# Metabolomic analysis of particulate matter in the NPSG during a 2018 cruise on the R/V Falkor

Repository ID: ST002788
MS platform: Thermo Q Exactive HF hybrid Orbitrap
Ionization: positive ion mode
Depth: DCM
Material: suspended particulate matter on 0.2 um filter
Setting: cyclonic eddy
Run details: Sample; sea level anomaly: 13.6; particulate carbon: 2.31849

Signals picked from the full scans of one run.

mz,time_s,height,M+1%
339.243,97,5.6e4,-
355.174,97,5.5e4,-
183.113,97,5.4e4,-
418.280,97,5.4e4,-
321.243,97,5.3e4,-
358.260,98,1.4e5,-
421.329,98,9.0e4,-
295.190,98,8.3e4,-
356.247,98,7.1e4,-
223.169,98,5.3e4,-
251.201,98,4.8e4,-
157.122,98,4.8e4,-
192.138,98,2.5e5,-
272.186,98,1.7e5,-
228.196,98,1.6e5,-
300.217,98,1.6e5,-
158.154,98,1.2e5,-
239.164,98,1.1e5,-
394.304,98,8.1e4,-
232.191,98,6.0e4,-
446.275,98,5.9e4,-
309.205,98,5.9e4,-
173.081,100,1.2e5,-
405.334,100,9.7e4,-
357.254,100,8.4e4,-
341.260,100,7.4e4,-
420.321,100,6.2e4,-
276.217,100,6.0e4,-
340.249,100,4.9e4,-
107.050,100,4.3e4,-
149.060,101,2.1e5,-
342.266,101,1.3e5,-
311.222,101,1.1e5,-
360.276,101,9.4e4,-
393.298,101,9.0e4,-
251.185,101,8.4e4,-
392.289,101,7.7e4,-
376.270,101,7.5e4,-
345.288,101,7.3e4,-
382.258,101,7.1e4,-
313.996,101,6.8e4,-
398.253,101,6.8e4,-
221.154,101,5.9e4,-
283.190,101,5.5e4,-
211.097,102,1.4e5,-
205.122,102,8.0e4,-
343.272,102,6.6e4,-
216.196,104,7.2e4,-
197.117,105,2.8e5,-
476.307,105,1.2e5,-
154.123,105,9.1e4,-
251.164,105,8.4e4,-
161.133,105,7.0e4,-
110.069,106,5.7e4,-
97.102,106,4.5e4,-
432.281,107,2.8e5,-
172.133,107,1.7e5,-
196.170,107,5.6e4,-
359.169,107,5.5e4,-
198.185,108,1.8e5,-
209.154,108,1.0e5,-
191.107,108,8.6e4,-
462.270,108,6.9e4,-
243.159,108,6.1e4,-
110.105,108,5.1e4,-
369.189,108,4.9e4,-
99.092,109,2.1e5,-
193.144,109,1.4e5,-
169.122,109,1.3e5,-
207.138,109,8.4e4,-
222.149,109,6.7e4,-
219.138,109,5.3e4,-
212.136,109,5.1e4,-
289.249,109,2.6e5,-
209.117,109,1.8e5,-
149.096,109,1.5e5,-
223.133,109,1.5e5,-
267.159,109,1.5e5,-
251.128,109,1.0e5,-
180.175,109,8.2e4,-
338.181,109,6.5e4,-
295.153,109,5.9e4,-
163.148,109,5.8e4,-
259.154,109,5.6e4,-
324.166,109,4.7e4,-
327.201,110,1.4e5,-
266.173,110,1.2e5,-
245.186,110,8.4e4,-
339.180,110,6.2e4,-
167.118,110,5.7e4,-
85.077,111,2.4e5,-
140.082,111,2.3e5,-
151.112,111,1.8e5,-
152.107,111,1.2e5,-
454.265,111,5.8e4,-
494.297,111,5.1e4,-
235.132,112,7.1e4,-
172.105,113,9.8e4,-
138.099,113,6.2e4,-
157.122,114,5.0e4,-
139.112,115,2.9e5,-
385.111,115,2.3e5,-
184.170,115,2.1e5,-
93.041,115,6.5e4,-
140.079,115,6.1e4,-
285.030,115,5.7e4,-
244.118,115,5.2e4,-
276.217,115,5.1e4,-
143.107,116,1.2e5,-
149.133,116,8.2e4,-
289.165,116,6.4e4,-
357.254,116,6.1e4,-
123.092,117,1.4e5,-
397.912,118,3.0e5,-
399.912,118,2.6e5,-
302.196,118,2.1e5,-
185.117,118,2.0e5,-
134.064,118,1.7e5,-
147.931,118,1.3e5,-
149.931,118,1.1e5,-
195.138,119,2.5e5,-
107.086,119,2.4e5,-
135.081,119,1.5e5,-
344.207,119,1.4e5,-
196.097,119,1.1e5,-
175.112,119,8.5e4,-
281.138,119,7.8e4,-
237.112,119,6.6e4,-
387.200,119,6.2e4,-
93.070,120,2.2e5,-
316.176,120,1.7e5,-
339.244,120,1.5e5,-
169.050,120,1.3e5,-
231.170,120,1.1e5,-
300.181,120,8.9e4,-
127.112,120,8.4e4,-
265.143,120,8.2e4,-
173.117,120,7.2e4,-
140.107,120,5.9e4,-
379.216,120,5.7e4,-
152.128,121,1.4e5,-
117.103,121,1.2e5,-
214.144,121,1.0e5,-
207.102,121,9.7e4,-
229.107,121,9.5e4,-
192.102,121,8.8e4,-
258.170,121,7.8e4,-
416.264,121,6.7e4,-
83.086,121,5.6e4,-
355.174,121,5.4e4,-
85.029,121,4.9e4,-
246.170,122,2.7e5,-
212.149,122,2.4e5,-
301.126,122,1.0e5,-
143.070,122,8.6e4,-
340.197,122,8.2e4,-
359.168,122,7.1e4,-
208.097,122,7.1e4,-
454.266,122,6.1e4,-
268.155,122,5.8e4,-
128.107,122,5.6e4,-
239.089,122,5.5e4,-
295.154,122,5.0e4,-
198.149,123,2.7e5,-
199.097,123,2.4e5,-
243.123,123,2.4e5,-
201.112,123,2.4e5,-
181.086,123,2.4e5,-
210.160,123,2.1e5,-
286.128,123,2.1e5,-
548.272,123,1.8e5,-
216.160,123,1.8e5,-
156.102,123,1.4e5,-
151.075,123,1.4e5,-
163.112,123,1.2e5,-
261.134,123,1.1e5,-
227.091,123,1.1e5,-
225.123,123,1.1e5,-
199.133,123,1.0e5,-
117.070,123,8.2e4,-
142.123,123,7.9e4,-
198.113,123,7.5e4,-
313.126,123,7.4e4,-
323.147,123,7.0e4,-
193.086,123,6.5e4,-
253.106,123,6.5e4,-
203.092,123,6.5e4,-
256.155,123,6.0e4,-
317.160,123,5.8e4,-
153.055,123,2.6e5,-
185.081,123,2.5e5,-
105.070,123,2.2e5,-
264.144,123,2.1e5,-
187.097,123,1.4e5,-
228.123,123,1.4e5,-
121.065,123,1.4e5,-
187.144,123,1.3e5,-
210.113,123,1.1e5,-
226.108,123,1.1e5,-
245.139,123,9.8e4,-
